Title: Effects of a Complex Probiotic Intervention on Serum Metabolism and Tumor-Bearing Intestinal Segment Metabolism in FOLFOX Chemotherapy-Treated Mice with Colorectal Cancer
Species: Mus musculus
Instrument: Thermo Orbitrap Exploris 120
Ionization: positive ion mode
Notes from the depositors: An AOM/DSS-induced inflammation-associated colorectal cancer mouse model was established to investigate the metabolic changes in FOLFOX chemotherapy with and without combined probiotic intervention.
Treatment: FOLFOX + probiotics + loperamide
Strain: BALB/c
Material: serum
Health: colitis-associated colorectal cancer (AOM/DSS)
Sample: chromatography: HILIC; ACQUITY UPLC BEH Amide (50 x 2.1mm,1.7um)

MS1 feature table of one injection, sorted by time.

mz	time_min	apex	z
197.103	3.58	1.0e5	-
114.077	3.58	9.4e4	-
89.071	3.58	6.8e4	-
168.077	3.58	6.5e4	-
239.089	3.58	6.5e4	-
112.087	3.59	2.7e6	1
219.134	3.59	2.3e6	-
120.066	3.59	1.3e6	-
117.066	3.59	1.3e6	1
122.076	3.59	5.5e5	-
160.108	3.59	4.9e5	-
140.002	3.59	4.5e5	-
173.103	3.59	2.2e5	-
121.079	3.59	2.1e5	-
98.071	3.59	1.3e5	-
102.066	3.59	1.3e5	-
139.061	3.59	1.2e5	-
194.102	3.59	1.0e5	-
215.139	3.59	9.3e4	-
162.076	3.59	8.4e4	-
201.123	3.59	7.4e4	-
174.128	3.59	6.1e4	-
184.108	3.59	6.0e4	-
142.035	3.59	5.8e4	-
263.077	3.61	3.2e6	1
217.129	3.61	3.1e6	1
279.051	3.61	5.5e5	-
204.003	3.61	3.0e5	-
276.126	3.61	2.4e5	-
88.022	3.61	2.2e5	-
170.025	3.61	1.8e5	-
158.012	3.61	1.4e5	-
125.071	3.61	1.1e5	-
158.118	3.61	9.3e4	-
74.006	3.61	9.2e4	-
290.269	3.61	7.3e4	-
141.066	3.61	6.9e4	-
104.071	3.62	1.2e6	-
87.044	3.62	3.8e5	-
358.186	3.62	3.0e5	-
95.060	3.62	3.0e5	-
86.060	3.62	3.0e5	-
84.044	3.62	1.7e5	-
109.102	3.62	1.6e5	-
214.112	3.62	1.3e5	-
188.176	3.62	1.1e5	-
202.071	3.62	9.8e4	-
164.029	3.62	8.3e4	-
659.336	3.63	5.8e5	-
111.112	3.63	4.7e5	-
276.155	3.63	3.4e5	-
157.083	3.63	3.4e5	-
216.134	3.63	1.5e5	-
73.059	3.63	1.3e5	-
209.128	3.63	1.2e5	-
94.085	3.63	1.1e5	-
92.075	3.63	1.0e5	-
197.140	3.63	1.0e5	-
157.061	3.63	8.6e4	-
76.039	3.63	8.5e4	-
128.082	3.63	8.3e4	-
338.342	3.63	5.9e4	-
283.083	3.65	2.5e6	1
120.066	3.65	1.5e6	-
174.087	3.65	8.8e5	1
220.106	3.65	7.7e5	-
261.101	3.65	6.6e5	-
231.170	3.65	5.5e5	-
203.114	3.65	4.5e5	-
166.053	3.65	4.2e5	-
314.160	3.65	4.1e5	-
278.076	3.65	2.8e5	-
236.079	3.65	2.5e5	-
434.189	3.65	1.7e5	-
217.154	3.65	1.3e5	-
190.082	3.65	1.1e5	-
231.108	3.65	7.6e4	-
294.050	3.65	7.4e4	-
358.979	3.65	7.2e4	-
224.128	3.65	6.1e4	-
244.075	3.66	1.3e6	-
299.057	3.66	4.8e5	-
253.015	3.66	2.5e5	-
132.113	3.66	2.3e5	-
115.087	3.66	1.7e5	-
318.986	3.66	1.4e5	-
289.125	3.66	1.3e5	-
379.007	3.66	1.1e5	-
295.025	3.66	1.1e5	-
155.045	3.66	8.8e4	-
131.081	3.66	7.3e4	-
145.097	3.66	6.5e4	-
400.990	3.66	6.1e4	-
163.050	3.66	5.9e4	-
406.132	3.67	3.2e5	1
147.082	3.67	2.0e5	-
147.068	3.67	2.0e5	-
422.106	3.67	8.5e4	-
195.123	3.67	8.0e4	-
171.113	3.67	7.7e4	-
98.060	3.67	6.6e4	-
257.161	3.67	6.4e4	-
262.128	3.69	9.6e5	-
297.144	3.69	2.0e5	-
213.022	3.69	1.7e5	-
188.035	3.69	1.4e5	-
288.087	3.69	1.2e5	-
276.196	3.69	1.0e5	-
186.149	3.69	1.0e5	-
205.086	3.69	8.9e4	-
165.066	3.69	6.6e4	-
121.069	3.69	6.4e4	-
510.292	3.69	6.1e4	-
84.044	3.70	3.1e6	1
191.040	3.70	1.8e6	1
185.032	3.70	1.2e6	-
101.071	3.70	7.5e5	-
156.077	3.70	7.3e5	-
151.048	3.70	6.1e5	-
152.032	3.70	5.4e5	-
359.124	3.70	3.9e5	-
148.074	3.70	3.1e5	-
174.149	3.70	2.4e5	-
192.098	3.70	2.4e5	-
430.161	3.70	2.0e5	1
172.133	3.70	1.5e5	-
182.081	3.70	1.5e5	-
207.014	3.70	1.4e5	-
228.196	3.70	1.3e5	-
141.077	3.70	1.3e5	-
133.097	3.70	1.2e5	-
259.140	3.70	1.2e5	-
179.118	3.70	1.2e5	-
444.069	3.70	1.1e5	-
273.043	3.70	1.0e5	-
167.022	3.70	9.9e4	-
266.173	3.70	9.6e4	-
281.048	3.70	8.9e4	-
171.076	3.70	8.6e4	-
96.056	3.70	8.4e4	-
110.071	3.70	8.3e4	-
137.107	3.70	8.2e4	-
187.030	3.70	7.8e4	-
402.098	3.70	6.9e4	-
213.098	3.70	6.4e4	-
159.088	3.70	6.2e4	-
360.201	3.71	1.9e6	-
359.091	3.71	5.2e5	1
214.107	3.71	2.9e5	-
527.143	3.71	2.3e5	-
375.098	3.71	1.3e5	-
381.073	3.71	1.2e5	-
294.108	3.71	1.1e5	-
272.126	3.71	1.0e5	-
91.050	3.71	9.4e4	-
612.120	3.71	8.1e4	-
276.018	3.71	8.1e4	-
118.086	3.72	1.4e6	-
132.102	3.72	7.0e5	-
247.128	3.72	1.4e5	-
161.130	3.73	5.6e5	-
101.060	3.73	5.5e5	-
464.117	3.73	3.8e5	-
616.194	3.73	2.4e5	-
236.993	3.73	2.4e5	-
454.204	3.73	1.9e5	-
614.484	3.73	1.2e5	-
98.975	3.73	1.0e5	-
705.245	3.75	3.1e6	1
262.103	3.75	2.9e6	-
125.000	3.75	1.7e6	-
559.177	3.75	7.9e5	-
619.196	3.75	6.0e5	-
240.099	3.75	6.0e5	-
124.997	3.75	5.2e5	-
98.985	3.75	3.3e5	-
344.073	3.75	2.9e5	-
98.982	3.75	2.7e5	-
198.974	3.75	1.9e5	-
130.055	3.75	1.8e5	-
165.051	3.75	1.7e5	-
449.200	3.75	1.6e5	-
70.023	3.75	1.4e5	-
482.405	3.75	1.3e5	-
570.458	3.75	1.1e5	-
506.278	3.75	1.1e5	-
361.087	3.76	2.9e6	-
284.106	3.76	2.9e6	-
336.087	3.76	2.8e6	1
780.282	3.76	2.6e6	-
483.186	3.76	2.1e6	-
404.130	3.76	1.9e6	1
622.172	3.76	1.9e6	1
384.065	3.76	1.5e6	-
521.181	3.76	1.5e6	-
386.120	3.76	1.2e6	1
501.197	3.76	9.7e5	-
539.154	3.76	9.3e5	-
283.110	3.76	8.6e5	-
261.605	3.76	7.8e5	-
